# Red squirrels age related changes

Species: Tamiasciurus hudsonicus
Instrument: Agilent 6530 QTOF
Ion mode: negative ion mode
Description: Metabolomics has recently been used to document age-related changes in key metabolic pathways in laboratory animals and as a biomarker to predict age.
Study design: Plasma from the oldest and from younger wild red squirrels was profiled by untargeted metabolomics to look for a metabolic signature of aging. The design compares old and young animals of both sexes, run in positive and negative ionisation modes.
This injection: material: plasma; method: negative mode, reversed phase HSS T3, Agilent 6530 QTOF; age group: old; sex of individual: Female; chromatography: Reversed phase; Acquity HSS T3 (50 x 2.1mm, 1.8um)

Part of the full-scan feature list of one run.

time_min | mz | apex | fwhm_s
1.60 | 199.034 | 2.4e3 | 3
1.60 | 199.071 | 1.9e3 | 6
1.60 | 327.034 | 1.6e3 | 7
1.61 | 164.835 | 4.6e3 | 20
1.61 | 177.040 | 3.5e3 | 7
1.61 | 165.036 | 2.3e3 | 10
1.61 | 228.059 | 2.3e3 | 5
1.62 | 188.049 | 3.9e3 | 7
1.62 | 217.034 | 3.6e3 | 6
1.62 | 283.162 | 3.6e3 | 4
1.62 | 226.074 | 2.1e3 | 9
1.62 | 266.058 | 1.8e3 | 10
1.62 | 487.126 | 1.7e3 | 9
1.62 | 420.149 | 1.6e3 | 12
1.62 | 263.044 | 7.6e3 | 15
1.62 | 217.031 | 4.2e3 | 15
1.62 | 205.038 | 4.2e3 | 4
1.62 | 265.044 | 3.1e3 | 9
1.62 | 177.073 | 2.8e3 | 11
1.62 | 113.021 | 2.7e3 | 21
1.62 | 290.929 | 2.5e3 | 6
1.62 | 181.060 | 2.4e3 | 6
1.62 | 255.961 | 2.4e3 | 11
1.62 | 257.957 | 1.7e3 | 10
1.63 | 174.079 | 4.1e3 | 9
1.63 | 191.019 | 3.2e3 | 4
1.63 | 183.035 | 2.9e3 | 10
1.63 | 173.043 | 2.3e3 | 6
1.63 | 191.052 | 2.3e3 | 5
1.63 | 284.081 | 2.1e3 | 5
1.63 | 154.015 | 2.0e3 | 8
1.64 | 145.051 | 3.2e3 | 8
1.64 | 264.053 | 1.5e3 | 8
1.66 | 129.163 | 1.9e3 | 5
1.71 | 128.053 | 3.4e3 | 9
1.72 | 197.807 | 4.1e3 | 24
1.72 | 195.810 | 3.5e3 | 24
1.72 | 197.050 | 3.3e3 | 6
1.72 | 227.068 | 1.6e3 | 4
1.72 | 199.804 | 2.0e3 | 23
1.72 | 227.065 | 1.6e3 | 11
1.73 | 265.041 | 2.3e3 | 7
1.74 | 273.072 | 3.9e3 | 7
1.75 | 227.904 | 2.4e3 | 9
1.75 | 229.901 | 1.5e3 | 10
1.79 | 130.087 | 2.6e3 | 16
1.81 | 199.036 | 1.9e3 | 9
1.82 | 475.168 | 2.7e3 | 4
1.82 | 199.033 | 2.2e3 | 5
1.82 | 304.058 | 8.2e3 | 10
1.82 | 219.076 | 8.0e3 | 10
1.82 | 371.122 | 7.7e3 | 6
1.82 | 534.169 | 1.7e3 | 6
1.83 | 427.140 | 1.5e3 | 4
1.85 | 203.056 | 3.9e3 | 6
1.85 | 487.157 | 2.2e3 | 6
1.87 | 427.916 | 2.5e3 | 6
1.87 | 318.061 | 2.4e3 | 8
1.87 | 410.131 | 1.9e3 | 5
1.87 | 387.022 | 7.3e3 | 12
1.87 | 593.112 | 5.4e3 | 5
1.87 | 550.165 | 5.1e3 | 4
1.87 | 825.216 | 4.4e3 | 3
1.87 | 586.142 | 3.1e3 | 4
1.87 | 571.129 | 2.8e3 | 5
1.87 | 847.200 | 2.3e3 | 4
1.87 | 655.103 | 2.1e3 | 5
1.87 | 379.080 | 2.0e3 | 6
1.87 | 573.125 | 1.8e3 | 4
1.87 | 403.050 | 1.8e3 | 11
1.87 | 397.031 | 1.8e3 | 8
1.87 | 391.939 | 1.7e3 | 7
1.87 | 572.142 | 1.6e3 | 4
1.87 | 818.245 | 1.6e3 | 3
1.87 | 677.087 | 1.5e3 | 8
1.88 | 325.032 | 9.4e3 | 9
1.88 | 615.095 | 3.0e3 | 6
1.88 | 357.095 | 2.7e3 | 8
1.88 | 429.912 | 2.3e3 | 6
1.88 | 625.119 | 1.8e3 | 5
1.89 | 450.107 | 3.9e3 | 7
1.89 | 129.019 | 2.9e3 | 12
1.92 | 162.041 | 3.0e3 | 7
1.92 | 228.033 | 5.9e3 | 6
1.92 | 320.886 | 4.0e3 | 5
1.92 | 322.883 | 3.7e3 | 4
1.92 | 196.020 | 3.0e3 | 5
1.92 | 218.002 | 3.0e3 | 5
1.92 | 285.916 | 2.8e3 | 9
1.92 | 279.993 | 2.1e3 | 5
1.92 | 284.908 | 1.8e3 | 4
1.93 | 218.003 | 3.1e3 | 6
1.93 | 287.912 | 1.7e3 | 9
1.94 | 324.075 | 1.6e3 | 6
1.97 | 85.029 | 1.6e3 | 8
1.97 | 143.052 | 1.5e3 | 6
1.97 | 255.822 | 6.1e3 | 47
1.97 | 197.807 | 4.9e3 | 20
1.97 | 195.810 | 3.8e3 | 19
1.97 | 215.034 | 2.5e3 | 29
1.97 | 199.804 | 2.3e3 | 20
1.97 | 157.014 | 2.1e3 | 22
2.01 | 160.051 | 2.7e3 | 3
2.01 | 207.051 | 1.5e3 | 11
2.02 | 257.819 | 6.5e3 | 36
2.05 | 207.836 | 1.8e3 | 11
2.06 | 245.017 | 2.3e3 | 22
2.06 | 190.927 | 1.8e3 | 37
2.06 | 178.977 | 1.7e3 | 31
2.07 | 365.021 | 1.6e3 | 8
2.09 | 225.061 | 1.8e3 | 39
2.11 | 259.816 | 2.4e3 | 35
2.12 | 203.056 | 4.4e3 | 5
2.13 | 251.078 | 1.8e3 | 6
2.14 | 87.009 | 1.9e3 | 6
2.15 | 213.039 | 1.6e3 | 6
2.17 | 140.986 | 2.4e3 | 23
2.17 | 147.066 | 4.1e3 | 12
2.18 | 85.030 | 1.8e3 | 5
2.18 | 267.069 | 1.5e3 | 4
2.19 | 129.019 | 2.8e3 | 6
2.23 | 275.065 | 2.6e3 | 9
2.24 | 190.051 | 4.0e3 | 9
2.27 | 185.043 | 2.0e3 | 7
2.31 | 172.998 | 3.0e3 | 12
2.33 | 253.068 | 1.5e3 | 6
2.34 | 183.027 | 6.1e3 | 13
2.36 | 116.044 | 5.2e3 | 13
2.40 | 205.839 | 2.0e3 | 33
2.41 | 164.942 | 1.9e3 | 14
2.42 | 207.835 | 1.9e3 | 14
2.45 | 174.956 | 4.2e3 | 35
2.48 | 207.049 | 1.8e3 | 6
2.49 | 175.060 | 3.0e3 | 9
2.50 | 291.941 | 3.2e3 | 5
2.50 | 147.011 | 3.1e3 | 10
2.50 | 379.107 | 2.4e3 | 18
2.50 | 216.980 | 1.9e3 | 15
2.50 | 129.018 | 1.5e3 | 13
2.51 | 215.034 | 5.5e3 | 6
2.51 | 289.943 | 3.8e3 | 5
2.51 | 295.050 | 3.3e3 | 6
2.51 | 294.037 | 2.4e3 | 5
2.51 | 99.009 | 2.0e3 | 7
2.51 | 326.911 | 1.9e3 | 8
2.51 | 324.915 | 1.8e3 | 8
2.51 | 290.015 | 1.5e3 | 6
2.52 | 293.054 | 8.9e3 | 5
2.52 | 683.266 | 3.4e3 | 6
2.52 | 217.029 | 2.1e3 | 4
2.52 | 445.120 | 2.1e3 | 6
2.52 | 188.092 | 1.9e3 | 6
2.52 | 207.046 | 1.8e3 | 13
2.52 | 303.078 | 1.7e3 | 9
2.52 | 564.193 | 2.9e3 | 6
2.52 | 344.134 | 1.5e3 | 8
2.52 | 422.153 | 1.5e3 | 5
2.53 | 300.046 | 2.2e3 | 7
2.53 | 200.048 | 2.0e3 | 8
2.53 | 257.077 | 1.8e3 | 8
2.54 | 245.114 | 5.9e3 | 5
2.54 | 166.076 | 2.2e3 | 8
2.55 | 147.048 | 3.5e3 | 7
2.56 | 224.028 | 2.6e3 | 6
2.56 | 310.002 | 1.6e3 | 6
2.57 | 222.030 | 7.3e3 | 9
2.57 | 260.059 | 4.2e3 | 8
2.57 | 419.118 | 2.9e3 | 7
2.57 | 304.114 | 2.2e3 | 6
2.57 | 429.076 | 1.7e3 | 7
2.57 | 329.148 | 1.6e3 | 6
2.58 | 284.016 | 2.2e3 | 9
2.58 | 109.029 | 2.1e3 | 8
2.58 | 413.102 | 2.0e3 | 7
2.58 | 294.029 | 2.5e3 | 3
2.58 | 59.013 | 1.6e3 | 7
2.59 | 235.072 | 6.0e3 | 10
2.59 | 185.043 | 2.3e3 | 8
2.63 | 367.123 | 2.4e3 | 4
2.65 | 120.996 | 3.7e3 | 5
2.68 | 189.110 | 1.5e3 | 5
2.69 | 199.022 | 1.6e3 | 12
2.73 | 164.940 | 1.8e3 | 12
2.75 | 178.977 | 2.0e3 | 28
2.76 | 430.155 | 3.0e3 | 11
2.76 | 207.050 | 1.6e3 | 49
2.78 | 432.149 | 1.5e3 | 12
2.79 | 313.056 | 3.2e3 | 5
2.80 | 140.987 | 2.3e3 | 9
2.82 | 255.822 | 3.9e3 | 24
2.82 | 257.819 | 3.6e3 | 21
2.83 | 277.059 | 5.2e3 | 7
2.83 | 171.066 | 1.6e3 | 15
2.83 | 287.087 | 4.8e3 | 8
2.83 | 145.051 | 4.0e3 | 17
2.83 | 241.082 | 2.4e3 | 6
2.84 | 215.016 | 6.6e3 | 6
2.84 | 364.110 | 2.7e3 | 8
2.85 | 236.096 | 6.2e3 | 9
2.85 | 205.839 | 1.9e3 | 25
2.85 | 164.936 | 1.5e3 | 9
2.86 | 164.836 | 3.3e3 | 58
2.88 | 309.109 | 1.8e3 | 5
2.88 | 87.045 | 2.5e3 | 5
2.89 | 223.028 | 3.8e3 | 11
2.89 | 291.016 | 3.7e3 | 5
2.89 | 280.988 | 2.2e3 | 6
2.90 | 259.005 | 2.4e3 | 6
2.90 | 164.041 | 1.6e3 | 10
2.90 | 207.052 | 1.5e3 | 9
2.91 | 180.034 | 2.9e3 | 12
2.93 | 179.055 | 2.0e3 | 34
2.97 | 175.011 | 2.3e3 | 9
2.98 | 185.043 | 4.4e3 | 13
2.98 | 73.030 | 3.2e3 | 9
3.01 | 161.081 | 5.3e3 | 8
3.03 | 156.066 | 4.4e3 | 9
3.03 | 158.082 | 1.7e3 | 5
3.05 | 59.015 | 1.7e3 | 7
3.07 | 612.312 | 2.1e3 | 5
3.08 | 212.089 | 2.8e3 | 7
3.08 | 215.033 | 1.9e3 | 18
3.08 | 130.087 | 1.9e3 | 9
3.09 | 144.103 | 8.4e3 | 6
3.09 | 87.046 | 2.1e3 | 5
3.10 | 194.045 | 1.7e3 | 4
3.15 | 426.152 | 1.6e3 | 6
3.16 | 380.165 | 1.5e3 | 6
3.17 | 461.094 | 6.4e3 | 7
3.18 | 164.934 | 1.6e3 | 30
3.21 | 180.016 | 2.3e3 | 6
3.21 | 190.928 | 1.6e3 | 51
3.22 | 257.819 | 3.0e3 | 26
3.22 | 205.839 | 2.2e3 | 16
3.22 | 292.094 | 2.2e3 | 11
3.23 | 207.836 | 1.9e3 | 27
3.23 | 131.035 | 1.8e3 | 5
3.24 | 149.025 | 1.6e3 | 11
3.33 | 195.076 | 1.6e3 | 4
3.34 | 426.154 | 2.6e3 | 4
3.38 | 437.214 | 7.1e3 | 4
3.38 | 276.062 | 4.1e3 | 8
3.38 | 278.059 | 1.5e3 | 8
3.38 | 286.090 | 8.1e3 | 8
3.38 | 343.977 | 3.3e3 | 7
3.38 | 459.196 | 2.1e3 | 4
3.38 | 345.975 | 2.0e3 | 5
3.42 | 313.060 | 1.9e3 | 4
3.44 | 176.038 | 5.7e3 | 8
3.44 | 212.002 | 3.7e3 | 6
3.45 | 212.052 | 2.1e3 | 6
3.46 | 174.956 | 4.6e3 | 60
3.48 | 178.978 | 1.9e3 | 34
3.50 | 194.046 | 3.7e3 | 7
3.51 | 180.972 | 1.5e3 | 13
3.54 | 207.049 | 1.7e3 | 7
3.57 | 175.014 | 3.7e3 | 6
3.57 | 257.100 | 2.6e3 | 5
3.58 | 185.043 | 6.4e3 | 6
3.58 | 119.041 | 2.6e3 | 6
3.58 | 71.051 | 2.1e3 | 6
3.59 | 461.094 | 8.6e3 | 5
3.59 | 462.096 | 1.8e3 | 5
3.60 | 483.078 | 1.6e3 | 4
3.61 | 285.095 | 4.4e3 | 4
3.61 | 304.051 | 1.7e3 | 5
3.62 | 213.038 | 4.7e3 | 9
3.62 | 237.044 | 4.1e3 | 5
3.63 | 167.032 | 6.6e3 | 9
3.63 | 253.119 | 5.3e3 | 4
3.63 | 313.090 | 5.0e3 | 7
3.63 | 343.124 | 2.4e3 | 5
3.63 | 335.074 | 2.0e3 | 6
3.63 | 203.009 | 3.9e3 | 8
3.63 | 466.098 | 3.3e3 | 5
3.63 | 395.100 | 1.6e3 | 7
3.64 | 274.046 | 1.8e3 | 6
3.64 | 205.008 | 1.5e3 | 4
3.65 | 505.120 | 6.0e3 | 4
3.66 | 83.051 | 4.8e3 | 7
3.66 | 393.105 | 3.9e3 | 7
3.66 | 181.027 | 3.0e3 | 7
3.66 | 265.041 | 1.7e3 | 3
3.67 | 189.076 | 2.9e3 | 7
3.67 | 127.039 | 2.3e3 | 8
3.67 | 390.114 | 1.5e3 | 13
3.68 | 387.089 | 2.4e3 | 6
3.68 | 101.060 | 2.3e3 | 7
3.68 | 657.220 | 2.2e3 | 6
3.68 | 577.188 | 1.7e3 | 6
3.68 | 839.308 | 1.7e3 | 5
3.68 | 221.092 | 1.6e3 | 6
3.68 | 433.145 | 3.9e3 | 6
3.68 | 841.305 | 2.9e3 | 5
3.68 | 870.258 | 2.1e3 | 5
3.68 | 655.225 | 1.7e3 | 5
3.68 | 116.052 | 1.6e3 | 6
3.69 | 249.088 | 2.1e3 | 7
3.69 | 489.109 | 1.9e3 | 8
3.69 | 491.119 | 1.8e3 | 7
3.69 | 487.113 | 1.8e3 | 8
3.69 | 651.205 | 1.6e3 | 6
3.69 | 499.065 | 1.5e3 | 7
3.70 | 299.072 | 3.7e3 | 9
3.70 | 322.005 | 1.7e3 | 6
3.71 | 144.066 | 4.1e3 | 8
3.71 | 967.004 | 1.8e3 | 87
3.71 | 187.060 | 1.8e3 | 7
3.72 | 333.040 | 1.6e3 | 10
3.73 | 253.062 | 3.2e3 | 5
3.73 | 389.121 | 2.4e3 | 4
3.73 | 339.059 | 1.9e3 | 5
3.73 | 215.036 | 1.8e3 | 3
3.73 | 301.067 | 1.7e3 | 10
3.74 | 382.101 | 5.5e3 | 6
3.75 | 215.032 | 1.9e3 | 10
3.77 | 375.180 | 1.6e3 | 7
3.78 | 162.840 | 3.4e3 | 3
3.78 | 197.045 | 3.3e3 | 9
3.87 | 129.019 | 2.0e3 | 5
3.87 | 322.007 | 1.5e3 | 11
3.89 | 490.093 | 1.8e3 | 7
3.91 | 498.123 | 6.8e3 | 6
3.91 | 488.095 | 5.2e3 | 8
3.91 | 239.010 | 2.6e3 | 9
3.91 | 634.174 | 2.2e3 | 4
3.91 | 217.031 | 1.5e3 | 11
3.92 | 385.091 | 2.2e3 | 7
3.93 | 249.038 | 5.7e3 | 7
3.93 | 400.162 | 8.1e3 | 3
3.94 | 281.100 | 2.2e3 | 4
3.95 | 264.110 | 3.1e3 | 4
3.95 | 473.191 | 2.4e3 | 4
3.95 | 316.012 | 2.2e3 | 13
3.96 | 422.115 | 2.2e3 | 3
3.96 | 208.059 | 1.8e3 | 6
3.97 | 203.002 | 4.9e3 | 8
3.98 | 131.071 | 1.8e3 | 6
4.01 | 168.066 | 1.5e3 | 10
4.08 | 257.819 | 5.0e3 | 11
4.08 | 255.822 | 5.5e3 | 11
4.08 | 175.023 | 2.0e3 | 11
4.08 | 383.030 | 1.7e3 | 10
4.08 | 286.215 | 1.6e3 | 9
4.09 | 375.032 | 3.9e3 | 9
4.09 | 308.051 | 3.5e3 | 10
4.09 | 901.164 | 2.2e3 | 4
4.09 | 615.094 | 1.8e3 | 5
4.09 | 447.901 | 1.8e3 | 3
4.09 | 609.078 | 1.7e3 | 4
4.09 | 197.808 | 1.7e3 | 7
4.10 | 409.926 | 6.9e3 | 4
4.10 | 343.021 | 5.1e3 | 11
4.10 | 321.039 | 3.4e3 | 6
4.10 | 369.015 | 2.7e3 | 11
4.10 | 374.958 | 2.5e3 | 7
4.10 | 445.903 | 1.9e3 | 4
4.10 | 259.815 | 1.9e3 | 10
4.10 | 345.018 | 1.8e3 | 11
4.10 | 195.810 | 1.6e3 | 7
4.10 | 365.003 | 1.5e3 | 11
4.12 | 196.010 | 5.8e3 | 7
4.13 | 164.836 | 3.2e3 | 17
4.13 | 151.041 | 1.5e3 | 8
4.15 | 137.024 | 5.6e3 | 5
4.18 | 190.054 | 9.2e3 | 7
4.18 | 138.024 | 1.5e3 | 5
4.19 | 178.977 | 2.0e3 | 69
4.26 | 164.929 | 1.6e3 | 14
4.28 | 247.028 | 1.6e3 | 11
4.29 | 131.071 | 2.6e3 | 6
4.29 | 190.928 | 1.9e3 | 36
4.30 | 258.992 | 2.2e3 | 9
4.33 | 222.077 | 7.4e3 | 5
4.34 | 180.972 | 1.6e3 | 20
4.35 | 337.055 | 3.2e3 | 7
4.36 | 327.026 | 1.5e3 | 10
4.39 | 158.082 | 6.1e3 | 9
4.42 | 187.060 | 2.2e3 | 6
4.43 | 259.129 | 1.6e3 | 8
4.44 | 127.040 | 2.1e3 | 9
4.47 | 281.101 | 5.3e3 | 7
4.48 | 189.011 | 1.8e3 | 8
4.48 | 145.044 | 3.2e3 | 6
4.48 | 254.929 | 1.7e3 | 9
4.49 | 265.033 | 1.6e3 | 8
4.50 | 187.014 | 5.2e3 | 10
4.54 | 229.119 | 1.8e3 | 7
4.57 | 342.088 | 2.1e3 | 4
4.57 | 334.057 | 1.5e3 | 5
4.58 | 332.059 | 3.5e3 | 4
4.69 | 281.111 | 1.6e3 | 6
4.71 | 131.071 | 2.5e3 | 6
4.72 | 234.080 | 1.9e3 | 10
4.73 | 207.050 | 1.5e3 | 33
4.74 | 175.097 | 3.6e3 | 6
4.76 | 240.004 | 2.4e3 | 6
4.76 | 342.889 | 1.5e3 | 7
4.77 | 250.034 | 5.6e3 | 5
4.77 | 342.886 | 1.7e3 | 5
